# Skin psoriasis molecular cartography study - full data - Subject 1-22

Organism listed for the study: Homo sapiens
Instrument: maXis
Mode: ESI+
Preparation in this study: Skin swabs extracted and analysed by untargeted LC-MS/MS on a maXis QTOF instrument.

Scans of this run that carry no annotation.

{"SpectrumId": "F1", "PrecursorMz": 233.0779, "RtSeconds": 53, "mass": [108.0858, 115.0734, 153.0238, 155.0684, 173.0758, 180.9796, 199.0983, 199.1258, 208.9810, 217.1085, 217.1409, 218.0644, 218.1086, 233.0805], "RelativeIntensity": [67, 77, 83, 78, 148, 82, 87, 65, 69, 409, 110, 69, 72, 999]}

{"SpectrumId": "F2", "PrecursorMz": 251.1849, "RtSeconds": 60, "mass": [99.0856, 101.0591, 117.0913, 135.0768, 137.0958, 139.0476, 151.1088, 175.1134, 188.0173, 193.0824, 197.1187, 204.1586, 233.0153, 251.1877], "RelativeIntensity": [217, 217, 999, 162, 157, 227, 249, 179, 190, 185, 162, 157, 168, 517]}

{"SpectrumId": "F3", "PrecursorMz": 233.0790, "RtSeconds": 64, "mass": [95.0511, 109.0297, 155.0713, 158.0771, 161.1033, 173.0813, 189.1250, 197.0790, 197.1137, 198.1174, 217.0172, 217.1107, 217.1470, 233.0788], "RelativeIntensity": [46, 55, 60, 46, 46, 85, 49, 47, 53, 49, 50, 196, 134, 999]}

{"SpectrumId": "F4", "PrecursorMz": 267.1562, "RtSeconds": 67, "mass": [89.0570, 110.0686, 115.0743, 119.0878, 153.0498, 189.1260, 193.1354, 203.1147, 223.0905, 231.0730, 239.0470, 249.1294, 250.1518, 267.1543], "RelativeIntensity": [63, 59, 92, 88, 124, 147, 125, 75, 73, 61, 89, 75, 66, 999]}

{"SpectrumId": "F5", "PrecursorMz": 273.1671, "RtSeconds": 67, "mass": [113.0695, 113.1357, 114.0996, 127.0753, 143.1089, 167.1058, 194.9702, 213.1253, 217.9361, 229.0729, 234.0619, 237.1212, 255.2376, 273.1681], "RelativeIntensity": [104, 69, 92, 80, 86, 81, 92, 75, 80, 81, 75, 75, 75, 999]}

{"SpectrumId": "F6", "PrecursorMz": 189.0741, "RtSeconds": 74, "mass": [118.0648, 135.0830, 143.0717, 144.0791, 146.0589, 146.9945, 147.0631, 153.1035, 155.1009, 170.0582, 171.1041, 173.0830, 173.1211, 189.0749], "RelativeIntensity": [238, 43, 50, 216, 999, 46, 203, 54, 50, 113, 110, 78, 64, 432]}

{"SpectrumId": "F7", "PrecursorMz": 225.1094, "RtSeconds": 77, "mass": [105.0329, 106.0664, 113.0560, 123.0622, 127.1219, 131.0639, 161.1193, 164.1059, 191.1381, 192.1363, 201.0894, 207.1387, 209.1447, 225.1087], "RelativeIntensity": [85, 130, 130, 104, 199, 144, 133, 89, 142, 125, 164, 210, 115, 999]}

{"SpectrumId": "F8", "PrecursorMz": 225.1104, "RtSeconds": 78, "mass": [99.0446, 99.0817, 111.0768, 149.0562, 149.0957, 153.0925, 161.1136, 166.0904, 168.0962, 180.1031, 202.0364, 207.1042, 209.1513, 225.1066], "RelativeIntensity": [174, 75, 76, 74, 86, 73, 73, 67, 71, 61, 77, 143, 86, 999]}

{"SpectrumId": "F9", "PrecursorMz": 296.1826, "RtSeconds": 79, "mass": [99.0439, 107.0968, 114.0907, 117.0521, 143.1268, 165.0881, 173.1112, 183.0992, 184.1046, 209.1091, 235.1337, 241.1090, 277.1198, 279.2003], "RelativeIntensity": [37, 45, 93, 36, 36, 42, 38, 999, 138, 42, 52, 37, 41, 57]}

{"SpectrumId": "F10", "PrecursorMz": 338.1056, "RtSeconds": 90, "mass": [101.0611, 115.0523, 181.0850, 183.0982, 187.0258, 192.0735, 198.0363, 207.1042, 223.1062, 268.0667, 294.1368, 319.2866, 325.1863, 338.1094], "RelativeIntensity": [85, 105, 139, 345, 100, 87, 87, 88, 86, 79, 84, 119, 86, 999]}

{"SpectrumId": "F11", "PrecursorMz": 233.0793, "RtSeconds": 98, "mass": [91.0398, 97.0622, 97.0984, 155.0693, 157.0932, 169.0717, 173.0902, 197.1204, 198.1152, 199.0949, 199.1257, 217.1088, 223.0833, 233.0793], "RelativeIntensity": [77, 42, 41, 56, 81, 52, 53, 45, 48, 74, 44, 235, 42, 999]}

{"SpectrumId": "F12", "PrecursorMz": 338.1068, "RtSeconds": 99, "mass": [117.0876, 137.1112, 151.0953, 161.1153, 176.1317, 181.0844, 183.0986, 197.0774, 206.0930, 225.0723, 258.1545, 268.0705, 281.0987, 338.1089], "RelativeIntensity": [127, 116, 154, 119, 154, 746, 272, 154, 199, 155, 140, 134, 125, 999]}

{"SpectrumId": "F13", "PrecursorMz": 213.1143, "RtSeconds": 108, "mass": [106.0366, 107.0836, 123.0440, 135.0808, 137.0962, 141.1010, 151.0722, 153.0493, 169.0821, 170.1178, 171.1214, 177.0861, 195.1188, 197.0911], "RelativeIntensity": [195, 202, 269, 253, 209, 236, 290, 202, 320, 999, 227, 192, 281, 308]}

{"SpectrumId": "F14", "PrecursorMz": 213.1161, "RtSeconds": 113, "mass": [99.0411, 139.0730, 153.0917, 155.0730, 155.1428, 169.0834, 170.1179, 171.1154, 177.0855, 181.0186, 183.0632, 194.0864, 195.1018, 195.1356], "RelativeIntensity": [395, 415, 317, 297, 425, 958, 999, 391, 500, 381, 327, 364, 455, 557]}

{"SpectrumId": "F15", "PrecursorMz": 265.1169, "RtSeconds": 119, "mass": [85.0685, 113.0762, 115.0738, 120.0792, 165.0542, 166.0898, 187.1108, 209.0800, 213.1358, 229.0502, 235.0215, 248.1552, 249.1191, 265.1167], "RelativeIntensity": [71, 78, 107, 583, 68, 67, 80, 118, 68, 67, 129, 70, 80, 999]}

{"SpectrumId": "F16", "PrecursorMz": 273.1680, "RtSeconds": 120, "mass": [85.0372, 115.0704, 121.0636, 133.0615, 153.0933, 159.0907, 177.0926, 181.0976, 215.1357, 222.1290, 226.1086, 239.1260, 255.1229, 273.1690], "RelativeIntensity": [57, 78, 66, 52, 93, 66, 58, 51, 89, 54, 54, 64, 67, 999]}

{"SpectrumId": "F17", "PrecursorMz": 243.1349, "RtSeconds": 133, "mass": [86.0940, 119.0845, 123.1139, 129.0677, 132.0993, 133.1054, 167.0697, 167.1069, 185.1141, 196.1336, 197.1266, 198.1326, 207.1398, 225.1176], "RelativeIntensity": [173, 128, 177, 176, 368, 202, 193, 148, 146, 129, 999, 197, 167, 156]}

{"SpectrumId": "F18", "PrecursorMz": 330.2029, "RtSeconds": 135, "mass": [105.0343, 116.0688, 137.0749, 149.0591, 155.1047, 167.0735, 182.0920, 187.1420, 200.1047, 201.1090, 215.1380, 249.1523, 312.1919, 330.2003], "RelativeIntensity": [54, 67, 45, 999, 47, 82, 114, 53, 309, 104, 59, 47, 87, 964]}

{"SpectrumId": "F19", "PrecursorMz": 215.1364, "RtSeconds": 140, "mass": [85.0398, 113.0371, 139.0773, 153.0463, 154.1198, 155.1067, 156.1075, 171.1036, 179.1168, 189.1226, 194.0555, 197.1191, 198.1467, 215.1357], "RelativeIntensity": [27, 14, 16, 15, 50, 243, 14, 14, 14, 14, 14, 30, 38, 999]}

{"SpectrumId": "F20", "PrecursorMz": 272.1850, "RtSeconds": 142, "mass": [107.0515, 123.1161, 155.1046, 163.0785, 173.0954, 195.1023, 213.1184, 237.1069, 253.1441, 254.1760, 255.1584, 257.0599, 257.1335, 272.1876], "RelativeIntensity": [100, 107, 85, 82, 93, 142, 86, 201, 96, 93, 96, 82, 150, 999]}

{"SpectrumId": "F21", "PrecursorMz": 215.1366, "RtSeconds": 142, "mass": [95.0504, 97.0995, 109.0992, 121.0639, 129.0546, 154.0954, 154.1209, 155.1064, 156.0615, 179.0732, 179.1110, 181.0838, 197.1198, 215.1352], "RelativeIntensity": [47, 21, 26, 27, 23, 28, 45, 182, 23, 25, 24, 53, 30, 999]}

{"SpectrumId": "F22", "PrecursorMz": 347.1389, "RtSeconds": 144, "mass": [153.0558, 183.0811, 185.0818, 211.0742, 215.1016, 225.0879, 251.1074, 253.0840, 269.1150, 275.1085, 276.1059, 293.1177, 311.1263, 345.2050], "RelativeIntensity": [210, 137, 999, 628, 108, 242, 264, 166, 120, 316, 110, 233, 561, 121]}

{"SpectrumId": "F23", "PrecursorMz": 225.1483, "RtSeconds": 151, "mass": [135.0788, 137.0972, 149.0957, 153.0517, 161.0999, 166.1262, 167.0715, 175.0416, 207.0718, 207.1004, 207.1335, 208.1477, 209.0806, 225.1449], "RelativeIntensity": [329, 475, 814, 263, 275, 302, 531, 350, 556, 331, 793, 332, 303, 999]}

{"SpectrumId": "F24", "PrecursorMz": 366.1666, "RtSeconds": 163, "mass": [97.0659, 110.0984, 163.0786, 179.0692, 193.1188, 234.1235, 235.1258, 251.1453, 309.1675, 349.1441, 349.1908, 349.2619, 364.1959, 366.1690], "RelativeIntensity": [23, 29, 29, 24, 27, 999, 92, 28, 22, 23, 24, 88, 32, 83]}

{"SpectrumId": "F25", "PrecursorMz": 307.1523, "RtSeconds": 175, "mass": [101.0642, 120.0815, 123.0789, 145.0932, 167.1078, 207.1104, 209.1165, 220.1038, 231.1388, 249.1096, 289.1513, 291.1948, 305.1364, 307.1535], "RelativeIntensity": [47, 66, 56, 54, 74, 66, 56, 50, 64, 75, 73, 55, 83, 999]}

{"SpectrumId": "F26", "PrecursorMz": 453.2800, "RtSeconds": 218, "mass": [125.0979, 155.0711, 173.0770, 245.1158, 249.1471, 253.1455, 261.1390, 265.1423, 267.1532, 393.2296, 433.2549, 435.2777, 451.2646, 453.2796], "RelativeIntensity": [23, 42, 38, 23, 64, 26, 20, 20, 28, 25, 33, 27, 427, 999]}

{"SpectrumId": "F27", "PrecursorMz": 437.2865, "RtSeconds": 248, "mass": [131.0708, 217.1352, 229.1453, 235.1471, 275.1502, 291.1909, 403.2633, 417.2241, 417.2624, 419.2785, 420.2827, 435.2333, 435.2726, 437.2876], "RelativeIntensity": [17, 21, 23, 24, 18, 19, 24, 33, 44, 69, 24, 142, 298, 999]}

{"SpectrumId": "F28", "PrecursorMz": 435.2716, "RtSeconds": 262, "mass": [131.0687, 181.0551, 209.0830, 211.1314, 227.1306, 291.1908, 335.1852, 377.2227, 401.2212, 417.2646, 418.2652, 433.2082, 433.2538, 435.2708], "RelativeIntensity": [56, 42, 56, 33, 36, 61, 38, 37, 66, 60, 37, 121, 169, 999]}

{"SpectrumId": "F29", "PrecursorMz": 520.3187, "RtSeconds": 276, "mass": [141.0884, 143.1042, 267.1558, 363.2219, 447.2926, 448.2930, 449.2968, 483.2668, 503.3265, 504.3109, 517.2713, 517.3166, 518.2856, 520.3177], "RelativeIntensity": [23, 26, 31, 25, 999, 192, 87, 51, 24, 29, 28, 42, 78, 610]}

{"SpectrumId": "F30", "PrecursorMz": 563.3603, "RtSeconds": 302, "mass": [189.1076, 217.1386, 227.1285, 280.2636, 281.2603, 316.2859, 359.2074, 369.2285, 387.1983, 529.3005, 545.3442, 547.3151, 561.3451, 563.3597], "RelativeIntensity": [70, 52, 117, 73, 45, 122, 71, 52, 54, 51, 77, 69, 514, 999]}

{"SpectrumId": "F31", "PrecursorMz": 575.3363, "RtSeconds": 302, "mass": [189.1179, 245.1386, 316.2802, 503.3178, 504.3166, 505.3317, 519.3273, 539.3655, 541.2997, 541.3599, 559.3018, 560.3234, 573.3138, 575.3388], "RelativeIntensity": [82, 112, 105, 437, 95, 117, 77, 77, 77, 64, 75, 64, 140, 999]}

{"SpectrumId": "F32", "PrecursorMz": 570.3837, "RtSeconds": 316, "mass": [157.1225, 227.1286, 245.1397, 381.2250, 409.2207, 535.3170, 537.3408, 553.3375, 555.3220, 567.3212, 567.3435, 568.3027, 568.3652, 570.3843], "RelativeIntensity": [199, 376, 233, 409, 597, 127, 196, 159, 178, 222, 260, 175, 152, 999]}

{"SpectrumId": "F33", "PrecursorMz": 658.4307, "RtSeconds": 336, "mass": [117.0899, 227.1283, 278.2846, 306.2801, 308.2943, 309.2986, 326.3057, 327.3101, 337.1053, 344.3156, 345.3194, 397.2201, 415.2328, 469.2453], "RelativeIntensity": [32, 77, 104, 31, 500, 104, 158, 42, 28, 999, 217, 35, 42, 49]}

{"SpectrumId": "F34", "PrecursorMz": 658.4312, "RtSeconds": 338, "mass": [227.1289, 278.2819, 308.2944, 309.2981, 326.3044, 337.1076, 344.3166, 345.3182, 415.2285, 451.2335, 469.2418, 470.2454, 621.3362, 639.3369], "RelativeIntensity": [176, 61, 527, 70, 156, 111, 999, 214, 62, 59, 172, 50, 69, 66]}

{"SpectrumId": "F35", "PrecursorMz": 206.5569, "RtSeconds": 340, "mass": [97.0731, 99.0381, 105.0324, 105.0734, 106.0386, 133.0993, 137.0959, 149.0960, 152.0569, 158.0878, 189.1625, 191.1358, 197.0139, 204.0558], "RelativeIntensity": [80, 78, 999, 140, 113, 68, 120, 100, 75, 104, 112, 82, 215, 116]}

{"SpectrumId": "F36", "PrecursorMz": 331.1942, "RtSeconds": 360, "mass": [105.0318, 125.0994, 145.1030, 149.0593, 149.1073, 150.0614, 167.1409, 239.2377, 271.1994, 295.2337, 297.2483, 313.2762, 329.1817, 329.2772], "RelativeIntensity": [100, 34, 37, 999, 39, 65, 45, 72, 98, 41, 36, 85, 62, 66]}

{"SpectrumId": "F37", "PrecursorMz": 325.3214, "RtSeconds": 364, "mass": [95.0862, 133.1057, 143.0822, 151.0723, 226.2151, 281.2889, 282.2917, 289.2170, 307.2233, 307.2661, 308.3061, 309.2309, 310.2307, 325.3207], "RelativeIntensity": [28, 16, 23, 19, 44, 54, 30, 18, 24, 35, 19, 50, 17, 999]}

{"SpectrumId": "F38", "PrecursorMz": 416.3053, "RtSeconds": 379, "mass": [115.0749, 117.0903, 121.1003, 175.1331, 176.1329, 233.1744, 281.2507, 282.2455, 291.2162, 295.2632, 397.3105, 414.3534, 414.3708, 416.3024], "RelativeIntensity": [47, 999, 44, 435, 57, 222, 66, 54, 99, 62, 52, 72, 74, 122]}

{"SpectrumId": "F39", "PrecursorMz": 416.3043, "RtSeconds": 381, "mass": [85.0673, 99.0835, 117.0908, 137.1065, 175.1335, 176.1369, 233.1748, 234.1737, 251.1849, 291.2144, 295.2674, 367.2720, 397.2973, 414.3592], "RelativeIntensity": [79, 95, 999, 75, 503, 81, 309, 68, 64, 119, 111, 121, 74, 339]}

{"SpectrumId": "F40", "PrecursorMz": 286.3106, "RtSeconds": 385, "mass": [105.0717, 141.0522, 215.1391, 221.0643, 226.2132, 251.1623, 251.2345, 253.2158, 267.2349, 268.2995, 269.2169, 271.2227, 284.3311, 286.3103], "RelativeIntensity": [15, 15, 13, 14, 15, 13, 14, 21, 24, 17, 18, 14, 999, 358]}

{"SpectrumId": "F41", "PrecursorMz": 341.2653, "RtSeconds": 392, "mass": [105.0332, 135.1176, 163.0749, 263.2333, 277.2179, 283.2681, 295.2286, 307.2698, 322.2947, 323.2585, 324.2558, 324.3246, 339.2529, 341.2656], "RelativeIntensity": [42, 16, 266, 14, 22, 16, 25, 17, 15, 34, 18, 32, 16, 999]}

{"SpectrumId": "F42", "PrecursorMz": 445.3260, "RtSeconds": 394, "mass": [97.0633, 99.0810, 115.0719, 117.0900, 118.0933, 133.0883, 175.1326, 233.1745, 234.1753, 283.2605, 291.2208, 309.2198, 349.2634, 443.2979], "RelativeIntensity": [58, 94, 69, 999, 74, 52, 688, 315, 129, 136, 87, 51, 49, 194]}

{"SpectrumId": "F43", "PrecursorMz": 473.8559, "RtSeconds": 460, "mass": [81.0308, 99.0802, 101.0957, 115.0757, 117.0911, 157.1225, 175.1328, 176.1395, 215.1644, 233.1765, 273.2106, 291.2157, 349.2590, 471.3656], "RelativeIntensity": [82, 430, 76, 188, 638, 999, 462, 79, 301, 376, 82, 148, 135, 182]}

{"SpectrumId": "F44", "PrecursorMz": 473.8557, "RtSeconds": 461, "mass": [81.0302, 99.0803, 101.0961, 115.0752, 117.0907, 157.1227, 158.1258, 175.1332, 215.1639, 233.1754, 273.2079, 291.2174, 349.2583, 471.3632], "RelativeIntensity": [77, 437, 76, 231, 532, 999, 115, 412, 247, 344, 86, 105, 91, 126]}

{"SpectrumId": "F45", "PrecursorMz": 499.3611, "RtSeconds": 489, "mass": [189.1141, 209.1195, 227.1263, 245.1375, 313.2718, 381.2774, 382.2815, 423.2941, 439.3227, 465.3526, 483.3616, 496.3562, 497.3610, 499.3610], "RelativeIntensity": [23, 28, 23, 48, 54, 117, 38, 35, 37, 31, 51, 29, 189, 999]}

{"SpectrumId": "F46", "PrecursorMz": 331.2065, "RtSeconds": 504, "mass": [91.0516, 105.0373, 117.0706, 125.0986, 145.1004, 149.0582, 176.1805, 242.0979, 251.2643, 295.1799, 313.2905, 329.1021, 329.1953, 331.2077], "RelativeIntensity": [22, 21, 28, 22, 23, 414, 20, 23, 21, 21, 34, 21, 59, 999]}

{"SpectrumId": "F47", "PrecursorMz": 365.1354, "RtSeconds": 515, "mass": [99.0783, 125.1029, 125.1292, 133.1003, 147.1193, 157.1221, 210.1406, 223.2064, 227.0217, 227.1852, 243.0969, 349.2585, 363.2149, 365.1348], "RelativeIntensity": [56, 60, 69, 50, 80, 189, 58, 54, 51, 76, 74, 194, 54, 999]}

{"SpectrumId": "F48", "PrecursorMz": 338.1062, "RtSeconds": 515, "mass": [135.1133, 153.0935, 163.1481, 164.0894, 181.0826, 196.1237, 208.1065, 230.8640, 256.2578, 293.1350, 298.3144, 320.1038, 336.1895, 338.1097], "RelativeIntensity": [131, 151, 81, 81, 95, 95, 106, 87, 115, 89, 142, 104, 78, 999]}
